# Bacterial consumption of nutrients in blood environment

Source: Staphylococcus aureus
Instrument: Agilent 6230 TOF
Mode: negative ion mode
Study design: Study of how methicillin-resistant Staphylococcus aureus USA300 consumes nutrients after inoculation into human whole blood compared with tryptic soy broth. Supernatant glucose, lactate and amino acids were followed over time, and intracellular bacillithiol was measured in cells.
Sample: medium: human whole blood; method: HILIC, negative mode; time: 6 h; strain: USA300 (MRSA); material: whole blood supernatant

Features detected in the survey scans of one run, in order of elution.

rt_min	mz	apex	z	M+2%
17.74	502.850	6.1e3	-	-
17.74	464.847	6.0e3	-	-
17.77	258.920	9.8e3	-	-
17.77	294.922	7.6e3	-	-
17.77	486.865	6.1e3	-	-
17.79	362.932	9.5e3	-	-
17.82	484.871	7.2e3	-	-
17.82	1023.584	5.9e3	-	-
17.84	440.881	9.1e3	-	-
17.84	398.902	7.7e3	-	-
17.84	466.874	7.5e3	-	-
17.84	454.856	6.1e3	-	-
17.86	252.937	6.1e3	-	-
17.89	290.937	1.0e4	-	-
17.89	532.832	7.4e3	-	-
17.89	500.854	6.3e3	-	-
17.91	354.916	6.9e3	-	-
17.92	368.901	1.1e4	-	-
17.92	490.869	6.6e3	-	-
17.92	195.937	5.9e3	-	-
17.92	526.827	5.9e3	-	-
17.94	472.887	9.7e3	-	-
17.94	351.929	6.6e3	-	-
17.99	128.967	1.3e4	-	-
18.01	566.854	7.5e3	-	-
18.01	470.867	7.1e3	-	-
18.02	281.006	9.5e3	-	-
18.02	352.915	6.5e3	-	-
18.04	90.135	1.5e4	-	-
18.04	436.876	7.2e3	-	-
18.04	526.835	6.2e3	-	-
18.06	342.994	7.3e3	-	-
18.06	460.871	6.9e3	-	-
18.06	528.847	5.9e3	-	-
18.07	111.867	1.2e4	-	-
18.07	274.950	1.2e4	-	-
18.07	190.932	7.9e3	-	-
18.07	1035.787	7.9e3	-	-
18.07	322.919	7.5e3	-	-
18.09	212.955	1.1e4	-	-
18.09	175.965	8.3e3	-	-
18.09	446.885	6.8e3	-	-
18.09	456.866	6.8e3	-	-
18.11	209.958	1.8e4	-	-
18.12	466.871	7.2e3	-	-
18.12	276.925	6.1e3	-	-
18.16	206.958	7.7e3	-	-
18.16	360.885	7.0e3	-	-
18.16	116.927	6.3e3	-	-
18.17	252.937	7.1e3	-	-
18.19	111.857	1.2e4	-	-
18.19	240.932	1.2e4	-	-
18.19	396.907	6.7e3	-	-
18.19	454.858	5.9e3	-	-
18.21	122.975	6.8e3	-	-
18.21	424.890	6.3e3	-	-
18.22	362.931	9.5e3	-	-
18.22	1038.002	9.0e3	-	-
18.22	550.853	6.9e3	-	-
18.24	446.874	6.2e3	-	-
18.26	438.880	9.6e3	-	-
18.26	294.922	7.4e3	-	-
18.27	209.958	1.8e4	-	-
18.27	137.006	7.6e3	-	-
18.27	500.851	7.6e3	-	-
18.27	486.869	6.6e3	-	-
18.29	362.881	1.5e4	-	-
18.29	186.971	9.1e3	-	-
18.29	354.921	8.5e3	-	-
18.31	289.942	8.9e3	-	-
18.31	600.805	6.0e3	-	-
18.32	550.859	7.9e3	-	-
18.32	506.863	7.9e3	-	-
18.32	530.828	6.8e3	-	-
18.32	338.900	6.7e3	-	-
18.34	209.955	1.6e4	-	-
18.34	290.931	8.4e3	-	-
18.34	352.909	6.6e3	-	-
18.34	446.882	6.5e3	-	-
18.36	566.858	7.0e3	-	-
18.37	281.005	8.8e3	-	-
18.39	472.893	1.0e4	-	-
18.39	190.930	7.5e3	-	-
18.39	338.901	7.1e3	-	-
18.42	342.991	7.0e3	-	-
18.44	544.835	7.7e3	-	-
18.46	454.853	7.1e3	1	-
18.46	524.831	6.4e3	-	-
18.47	351.929	6.6e3	-	-
18.49	90.130	1.5e4	-	-
18.49	400.899	5.9e3	-	-
18.51	356.914	1.0e4	-	-
18.51	1037.984	8.2e3	-	-
18.51	498.846	5.9e3	-	-
18.54	155.008	3.1e4	-	-
18.56	234.917	8.9e3	-	-
18.56	252.935	6.4e3	-	-
18.57	216.935	1.4e4	-	-
18.57	436.876	8.1e3	-	-
18.57	454.860	6.8e3	-	-
18.57	282.999	6.5e3	-	-
18.57	528.841	6.5e3	-	-
18.59	209.957	1.8e4	-	-
18.59	212.956	1.2e4	-	-
18.59	196.952	1.0e4	-	-
18.59	474.872	6.3e3	-	-
18.60	211.961	9.9e3	-	-
18.60	444.882	7.4e3	-	-
18.60	116.955	6.0e3	-	-
18.65	484.869	7.3e3	-	-
18.65	446.876	7.1e3	-	-
18.65	490.868	6.4e3	-	-
18.67	352.913	7.2e3	-	-
18.67	236.948	6.5e3	-	-
18.69	111.856	1.2e4	-	-
18.69	240.930	1.0e4	-	-
18.69	486.864	6.3e3	-	-
18.69	422.860	6.0e3	-	-
18.70	175.964	8.7e3	-	-
18.72	308.922	8.7e3	-	-
18.75	1035.805	7.6e3	-	-
18.75	360.882	6.2e3	-	-
18.75	528.842	6.1e3	-	-
18.77	276.927	6.4e3	-	-
18.79	281.005	9.0e3	-	-
18.80	462.852	7.2e3	-	-
18.80	446.877	6.8e3	-	-
18.80	466.877	6.7e3	-	-
18.80	258.039	6.5e3	-	-
18.80	959.997	6.4e3	-	-
18.80	268.968	6.0e3	-	-
18.82	212.957	1.3e4	-	-
18.82	236.946	6.3e3	-	-
18.82	590.805	5.9e3	-	-
18.84	231.954	6.8e3	-	-
18.84	318.928	6.3e3	-	-
18.85	566.850	6.0e3	-	-
18.87	566.857	8.5e3	-	-
18.87	195.940	6.8e3	-	-
18.87	498.841	6.0e3	-	-
18.89	155.004	3.3e4	-	-
18.89	454.852	7.8e3	-	-
18.92	127.988	8.7e3	-	-
18.92	175.967	6.7e3	-	-
18.92	396.909	5.9e3	-	-
18.94	190.932	8.7e3	-	-
18.94	522.832	7.3e3	-	-
18.94	466.870	6.8e3	-	-
18.95	211.960	8.9e3	-	-
18.95	342.989	6.7e3	-	-
18.97	284.943	6.8e3	-	-
18.97	236.948	6.0e3	-	-
18.99	206.957	7.2e3	-	-
18.99	276.922	6.6e3	-	-
18.99	424.886	6.4e3	-	-
18.99	484.864	6.1e3	-	-
19.00	354.925	8.3e3	-	-
19.00	506.865	7.5e3	-	-
19.00	460.867	7.5e3	-	-
19.02	196.949	1.0e4	-	-
19.02	486.862	6.1e3	-	-
19.04	468.872	6.0e3	-	-
19.09	252.933	6.4e3	-	-
19.10	290.934	9.5e3	-	-
19.10	205.960	8.0e3	-	-
19.10	374.906	7.4e3	-	-
19.12	294.923	6.9e3	-	-
19.14	486.868	6.7e3	-	-
19.14	342.994	6.3e3	-	-
19.14	283.002	6.2e3	-	-
19.14	116.927	6.2e3	-	-
19.15	424.892	6.8e3	-	-
19.17	362.934	9.9e3	-	-
19.17	522.832	6.8e3	-	-
19.20	566.856	7.7e3	-	-
19.22	186.971	1.0e4	-	-
19.22	354.923	8.6e3	-	-
19.22	486.857	6.5e3	-	-
19.22	448.859	6.2e3	1	88
19.24	490.871	7.8e3	-	-
19.24	360.884	6.6e3	-	-
19.24	534.850	5.9e3	-	-
19.25	90.130	1.6e4	-	-
19.25	212.959	1.2e4	-	-
19.25	352.907	7.0e3	-	-
19.25	221.956	6.7e3	-	-
19.27	444.889	8.3e3	-	-
19.27	322.921	7.8e3	-	-
19.27	398.904	7.0e3	-	-
19.27	395.916	6.1e3	-	-
19.27	468.863	6.1e3	-	-
19.29	90.135	1.5e4	-	-
19.29	466.877	7.7e3	-	-
19.30	484.870	6.7e3	-	-
19.32	236.947	8.4e3	-	-
19.32	312.907	8.0e3	-	-
19.32	500.853	7.8e3	-	-
19.32	276.923	7.5e3	-	-
19.34	155.006	3.2e4	-	-
19.34	462.855	6.2e3	-	-
19.35	240.932	1.2e4	-	-
19.35	342.994	5.9e3	-	-
19.37	294.894	7.9e3	-	-
19.37	484.876	7.0e3	-	-
19.37	566.852	7.0e3	-	-
19.39	290.937	9.7e3	-	-
19.39	460.872	7.1e3	-	-
19.40	284.947	6.6e3	-	-
19.40	443.899	6.0e3	-	-
19.42	396.904	5.9e3	-	-
19.44	206.956	7.6e3	-	-
19.44	506.864	7.6e3	-	-
19.45	276.926	6.5e3	-	-
19.49	212.958	1.3e4	-	-
19.49	289.939	9.6e3	-	-
19.50	362.888	1.7e4	-	-
19.50	505.878	6.2e3	-	-
19.50	336.927	5.9e3	-	-
19.54	522.832	8.2e3	-	-
19.54	470.866	6.7e3	-	-
19.54	482.859	6.2e3	-	-
19.55	196.950	1.1e4	-	-
19.55	1037.993	9.7e3	-	-
19.55	528.843	6.7e3	-	-
19.55	468.865	6.1e3	-	-
19.57	354.927	7.7e3	-	-
19.57	454.859	7.0e3	-	-
19.59	90.134	1.5e4	-	-
19.59	281.006	9.0e3	-	-
19.59	137.007	8.1e3	-	-
19.59	294.947	8.0e3	-	-
19.59	284.948	6.3e3	-	-
19.60	360.884	7.0e3	-	-
19.60	318.927	6.1e3	-	-
19.62	211.955	8.7e3	-	-
19.62	446.890	6.5e3	-	-
19.64	209.955	1.8e4	-	-
19.67	1038.004	8.2e3	-	-
19.67	452.858	7.2e3	-	-
19.69	566.855	7.7e3	-	-
19.70	250.963	1.1e4	-	-
19.70	446.875	6.4e3	-	-
19.72	466.871	7.1e3	-	-
19.74	362.881	1.6e4	1	-
19.74	90.128	1.5e4	-	-
19.74	212.954	1.1e4	-	-
19.74	289.943	9.2e3	-	-
19.74	414.885	8.8e3	-	-
19.74	362.933	8.7e3	-	-
19.74	400.899	6.1e3	-	-
19.75	262.927	8.1e3	-	-
19.75	252.937	6.4e3	-	-
19.79	352.914	7.4e3	-	-
19.79	434.869	5.9e3	-	-
19.80	155.005	3.4e4	-	-
19.80	190.932	7.4e3	-	-
19.80	484.876	6.2e3	-	-
19.82	356.918	9.0e3	-	-
19.82	460.867	7.3e3	-	-
19.82	462.852	6.7e3	-	-
19.84	374.908	6.8e3	-	-
19.84	322.925	6.6e3	-	-
19.85	498.843	6.0e3	-	-
19.89	195.936	6.3e3	-	-
19.89	484.870	6.2e3	-	-
19.90	1021.632	1.3e4	-	-
19.90	489.885	6.9e3	-	-
19.90	236.949	6.7e3	-	-
19.92	128.974	1.5e4	-	-
19.92	290.937	1.1e4	-	-
19.94	374.905	7.3e3	-	-
19.94	470.861	6.2e3	-	-
19.94	462.855	5.9e3	-	-
19.95	322.922	6.9e3	-	-
19.97	351.930	6.8e3	-	-
19.99	209.958	1.9e4	-	-
20.00	436.875	7.0e3	-	-
20.02	206.958	7.2e3	-	-
20.04	362.929	8.5e3	-	-
20.04	522.833	8.4e3	-	-
20.04	318.927	6.8e3	-	-
20.05	346.908	1.2e4	-	-
20.05	354.920	8.1e3	-	-
20.07	196.947	1.0e4	-	-
20.09	216.021	6.4e3	-	-
20.10	352.916	8.3e3	-	-
20.10	205.960	8.0e3	-	-
20.10	582.841	6.5e3	-	-
20.12	443.897	6.6e3	-	-
20.12	482.862	6.5e3	-	-
20.14	368.901	1.1e4	-	-
20.14	456.870	6.2e3	-	-
20.14	450.856	6.0e3	-	-
20.15	276.925	7.1e3	-	-
20.15	294.893	6.7e3	-	-
20.17	356.914	9.4e3	-	-
20.17	484.873	7.0e3	-	-
20.17	446.874	6.7e3	-	-
20.17	236.945	6.6e3	-	-
20.17	524.828	6.6e3	-	-
20.19	407.900	6.0e3	-	-
20.20	212.959	1.3e4	-	-
20.20	544.835	7.4e3	-	-
20.20	424.893	6.1e3	-	-
20.22	506.866	8.0e3	-	-
20.24	209.969	1.6e4	-	-
20.24	414.887	9.7e3	-	-
20.24	322.920	8.1e3	-	-
20.24	317.940	6.4e3	-	-
20.24	482.861	6.0e3	-	-
20.27	395.917	6.1e3	-	-
20.29	436.878	7.8e3	-	-
20.29	446.880	7.3e3	-	-
20.30	342.993	7.5e3	-	-
20.30	360.885	6.2e3	-	-
20.32	1022.548	8.7e3	-	-
20.32	489.885	7.3e3	-	-
20.32	462.849	7.2e3	-	-
20.34	234.917	8.3e3	-	-
20.34	195.939	6.8e3	-	-
20.34	145.047	6.0e3	-	-
20.35	362.882	1.4e4	-	-
20.35	111.861	1.3e4	-	-
20.35	446.875	6.7e3	-	-
20.37	211.959	8.6e3	-	-
20.37	276.922	7.3e3	-	-
20.37	454.858	6.6e3	-	-
20.39	209.955	1.8e4	-	-
20.39	262.929	1.0e4	-	-
20.40	528.841	6.9e3	-	-
20.42	196.949	1.1e4	-	-
20.42	289.943	1.0e4	-	-
20.42	500.853	7.0e3	-	-
20.44	155.005	3.3e4	-	-
20.44	212.955	1.3e4	-	-
20.44	250.963	1.2e4	-	-
20.47	1038.004	8.6e3	-	-
20.47	175.965	8.0e3	-	-
20.49	211.953	7.9e3	-	-
20.49	474.879	7.4e3	-	-
20.49	338.901	6.5e3	-	-
20.50	356.914	1.0e4	-	-
20.50	436.879	7.2e3	-	-
20.50	490.867	6.5e3	-	-
20.52	290.938	1.1e4	-	-
20.52	322.922	7.5e3	-	-
20.54	444.891	7.9e3	-	-
20.54	312.907	7.8e3	-	-
20.54	466.874	7.8e3	-	-
20.54	236.949	7.4e3	-	-
20.54	454.859	6.0e3	-	-
20.55	209.957	1.8e4	-	-
20.55	448.859	6.0e3	-	-
20.57	294.946	8.1e3	-	-
20.59	460.869	7.9e3	-	-
20.60	240.931	1.0e4	-	-
20.60	388.885	9.5e3	-	-
20.60	283.003	6.8e3	-	-
20.60	470.867	6.6e3	-	-
20.60	222.950	6.0e3	-	-
20.62	456.870	6.3e3	-	-
20.62	524.826	6.1e3	-	-
20.64	212.958	1.4e4	-	-
20.64	1021.619	1.2e4	-	-
20.64	486.866	7.3e3	-	-
20.64	206.960	6.6e3	-	-
20.64	258.923	6.5e3	-	-
20.65	175.965	7.3e3	-	-
20.65	231.955	6.1e3	-	-
20.67	211.960	9.7e3	-	-
20.67	294.894	7.3e3	-	-
20.67	474.877	6.5e3	-	-
20.69	398.903	8.2e3	-	-
20.69	490.869	7.5e3	-	-
20.70	90.132	1.5e4	-	-
20.70	566.858	8.5e3	-	-
20.70	252.937	7.0e3	-	-
20.72	432.869	8.5e3	-	-
20.72	221.957	6.5e3	-	-
20.72	335.927	6.2e3	-	-
20.74	258.919	8.9e3	-	-
20.75	368.901	1.2e4	-	-
20.75	234.919	7.2e3	-	-
20.75	484.870	6.6e3	-	-
20.77	498.839	6.6e3	-	-
20.77	396.909	5.9e3	-	-
20.79	252.931	6.9e3	-	-
20.79	443.900	6.5e3	-	-
20.80	209.933	1.6e4	-	-
20.80	212.955	1.2e4	-	-
20.82	281.006	8.9e3	-	-
20.82	446.875	6.5e3	-	-
20.82	318.932	6.0e3	-	-
20.84	354.925	8.9e3	-	-
20.84	289.938	7.8e3	-	-
20.84	566.852	7.5e3	-	-
20.84	464.847	6.9e3	-	-
20.87	276.922	7.8e3	-	-
20.87	530.830	6.3e3	-	-
20.89	205.962	6.8e3	-	-
